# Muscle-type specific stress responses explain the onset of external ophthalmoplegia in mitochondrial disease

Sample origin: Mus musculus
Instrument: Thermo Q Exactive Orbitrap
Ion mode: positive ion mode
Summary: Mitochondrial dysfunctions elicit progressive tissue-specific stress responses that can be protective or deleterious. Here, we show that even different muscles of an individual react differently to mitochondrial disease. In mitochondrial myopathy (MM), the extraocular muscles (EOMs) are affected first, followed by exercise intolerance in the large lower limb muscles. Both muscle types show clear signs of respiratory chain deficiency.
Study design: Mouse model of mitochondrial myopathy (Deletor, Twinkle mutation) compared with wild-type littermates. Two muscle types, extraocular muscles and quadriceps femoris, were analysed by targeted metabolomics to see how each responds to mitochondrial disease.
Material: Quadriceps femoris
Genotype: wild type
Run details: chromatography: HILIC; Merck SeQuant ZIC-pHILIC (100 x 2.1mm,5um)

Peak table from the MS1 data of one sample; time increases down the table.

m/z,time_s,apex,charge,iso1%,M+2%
148.097,474,1.9e6,1,6,-
59.061,474,1.3e6,-,-,-
84.911,474,9.9e5,-,-,-
127.050,474,9.7e5,-,-,-
100.076,474,9.4e5,-,-,-
97.040,474,6.8e5,-,-,-
177.087,474,5.1e5,1,14,-
228.069,474,2.3e5,-,-,-
105.068,474,2.3e5,-,-,-
201.087,474,1.6e5,-,-,-
200.103,474,1.4e5,-,-,-
101.060,474,1.4e5,-,-,-
192.966,474,1.4e5,-,-,-
211.119,476,1.4e5,-,-,-
215.139,477,2.6e5,-,-,-
319.109,477,1.7e5,-,-,-
58.065,478,2.6e6,-,-,-
112.051,478,2.1e6,-,-,-
281.153,478,6.0e5,1,23,-
160.043,478,1.9e5,-,-,-
142.875,478,1.4e5,-,-,-
218.114,479,5.4e5,1,18,-
218.866,479,4.3e5,-,-,-
252.049,479,4.1e5,-,-,-
322.858,479,1.8e5,-,-,-
256.069,479,1.5e5,-,-,-
222.113,480,6.0e5,-,-,-
285.156,480,1.4e5,-,-,-
216.868,481,2.1e6,-,-,-
214.091,481,1.3e6,-,-,-
147.047,481,9.7e5,-,-,-
194.118,481,6.0e5,-,-,-
198.043,481,6.0e5,-,-,-
260.858,481,5.1e5,-,-,-
204.087,481,3.3e5,-,-,-
188.103,481,2.7e5,-,-,-
235.999,481,2.6e5,-,-,-
186.185,481,2.5e5,-,-,-
194.085,483,2.6e6,-,-,-
213.098,483,2.0e6,-,-,-
233.991,483,4.7e5,-,-,-
140.878,483,2.9e5,-,-,-
118.120,483,2.4e5,-,-,-
260.053,483,2.4e5,-,-,-
212.084,483,2.2e5,-,-,-
134.081,483,1.9e5,-,-,-
222.097,483,1.9e5,-,-,-
251.963,483,1.9e5,-,-,-
164.074,484,1.3e6,1,10,-
118.079,484,3.6e5,-,-,-
262.856,484,1.8e5,-,-,-
329.174,484,1.7e5,-,-,-
138.919,485,1.4e6,-,-,-
249.965,485,9.1e5,-,-,-
193.998,485,6.1e5,-,-,-
159.113,485,5.1e5,-,-,-
196.097,485,2.7e5,-,-,-
273.955,485,2.0e5,-,-,-
263.072,485,1.9e5,-,-,-
218.175,485,1.8e5,-,-,-
356.218,485,1.6e5,-,-,-
118.223,485,1.5e5,-,-,-
300.025,485,1.4e5,-,-,-
397.059,485,1.4e5,-,-,-
431.866,485,1.4e5,-,-,-
55.055,486,4.9e5,-,-,-
331.910,486,2.9e5,-,-,-
72.083,486,2.8e5,-,-,-
293.954,486,2.1e5,-,-,-
320.989,486,1.8e5,-,-,-
288.007,486,1.6e5,-,-,-
146.118,486,1.5e5,-,-,-
82.053,487,2.3e6,-,-,-
79.990,487,1.7e6,-,-,-
102.091,487,1.7e6,1,7,-
73.084,487,1.6e6,-,-,-
176.128,487,1.4e6,1,8,-
198.124,487,1.2e6,1,11,-
206.102,487,9.2e5,-,-,-
176.867,487,7.8e5,-,-,-
176.868,487,7.3e5,-,-,-
222.823,487,5.8e5,-,-,-
96.081,487,4.3e5,-,-,-
86.909,487,4.1e5,-,-,-
86.060,487,3.9e5,-,-,-
176.886,487,3.9e5,-,-,-
88.076,487,3.7e5,-,-,-
184.064,487,3.3e5,-,-,-
105.074,487,3.2e5,-,-,-
188.092,487,3.1e5,-,-,-
176.864,487,2.9e5,-,-,-
224.821,487,2.4e5,-,-,-
72.083,487,2.4e5,-,-,-
72.084,487,2.3e5,-,-,-
195.088,487,2.2e5,-,-,-
70.065,487,2.2e5,-,-,-
126.103,487,1.8e5,-,-,-
245.133,487,1.5e5,-,-,-
236.080,487,1.5e5,-,-,-
144.102,487,1.5e5,-,-,-
